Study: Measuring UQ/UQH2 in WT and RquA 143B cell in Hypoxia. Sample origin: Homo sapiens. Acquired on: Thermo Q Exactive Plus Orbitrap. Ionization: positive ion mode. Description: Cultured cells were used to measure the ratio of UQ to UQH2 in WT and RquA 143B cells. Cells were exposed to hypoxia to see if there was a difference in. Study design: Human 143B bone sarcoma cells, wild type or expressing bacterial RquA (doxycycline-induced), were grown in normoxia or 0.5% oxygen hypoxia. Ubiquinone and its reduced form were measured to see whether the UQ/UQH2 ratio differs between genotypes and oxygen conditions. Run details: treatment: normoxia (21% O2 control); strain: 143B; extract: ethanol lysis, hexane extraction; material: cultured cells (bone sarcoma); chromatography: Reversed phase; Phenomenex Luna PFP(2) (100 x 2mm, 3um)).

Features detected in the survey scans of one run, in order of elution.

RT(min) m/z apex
2.79 705.568 1.6e5
2.79 765.525 7.6e4
2.79 768.038 4.9e4
2.79 733.345 1.1e5
2.79 715.466 3.7e4
2.80 817.712 1.9e5
2.80 765.545 6.9e4
2.80 852.670 6.3e4
2.80 851.673 4.4e4
2.80 769.052 4.1e4
2.80 840.643 6.4e4
2.80 759.027 3.7e4
2.80 825.663 8.1e4
2.81 737.574 9.2e4
2.81 780.045 5.3e4
2.81 848.505 4.5e4
2.81 633.638 3.7e4
2.81 843.681 8.9e4
2.81 698.555 8.5e4
2.81 849.648 5.1e4
2.81 757.052 3.8e4
2.81 739.526 5.3e4
2.81 767.048 4.7e4
2.82 741.550 7.7e4
2.82 832.434 4.0e4
2.82 731.040 3.4e4
2.82 841.711 9.3e4
2.82 758.798 6.4e4
2.82 732.979 6.2e4
2.82 775.026 5.6e4
2.82 616.635 4.6e4
2.82 855.567 4.4e4
2.82 848.669 1.0e5
2.82 765.528 9.3e4
2.82 752.698 3.5e4
2.82 884.610 4.3e4
2.83 840.640 6.3e4
2.83 848.513 5.8e4
2.83 694.567 5.1e4
2.83 866.665 4.9e4
2.83 698.558 1.4e5
2.83 760.023 7.3e4
2.83 825.647 7.0e4
2.83 826.660 7.0e4
2.83 842.520 3.8e4
2.83 818.604 1.1e5
2.83 848.651 1.0e5
2.83 841.723 9.2e4
2.83 679.545 9.1e4
2.84 705.575 1.6e5
2.84 843.685 8.3e4
2.84 753.042 3.9e4
2.84 613.620 7.0e4
2.84 780.051 4.6e4
2.84 664.534 6.5e4
2.85 647.457 1.8e5
2.85 723.540 7.2e4
2.85 664.443 1.6e5
2.85 699.555 6.4e4
2.85 705.565 1.5e5
2.85 738.526 7.4e4
2.86 848.670 9.8e4
2.86 765.542 5.9e4
2.86 860.623 4.2e4
2.86 731.534 9.5e4
2.86 805.556 7.1e4
2.86 766.031 3.8e4
2.87 751.530 7.3e4
2.87 906.591 3.8e4
2.87 855.569 3.7e4
2.87 832.434 3.5e4
2.87 777.553 9.3e4
2.87 664.455 7.7e4
2.87 859.600 5.2e4
2.88 826.680 7.4e4
2.88 732.978 4.3e4
2.88 723.523 7.8e4
2.88 840.639 5.9e4
2.88 853.673 3.5e4
2.88 843.661 8.6e4
2.88 680.545 4.9e4
2.88 615.626 1.2e5
2.89 664.536 6.6e4
2.89 701.686 3.5e4
2.90 613.615 8.2e4
2.90 765.543 6.8e4
2.90 866.656 5.9e4
2.90 753.033 4.0e4
2.90 828.677 3.7e4
2.90 616.636 3.5e4
2.90 826.659 5.8e4
2.90 773.026 3.9e4
2.90 737.575 1.1e5
2.90 851.673 4.8e4
2.90 604.619 3.5e4
2.90 723.540 5.7e4
2.90 779.046 3.9e4
2.90 750.626 1.2e5
2.90 715.544 4.2e4
2.91 841.718 8.3e4
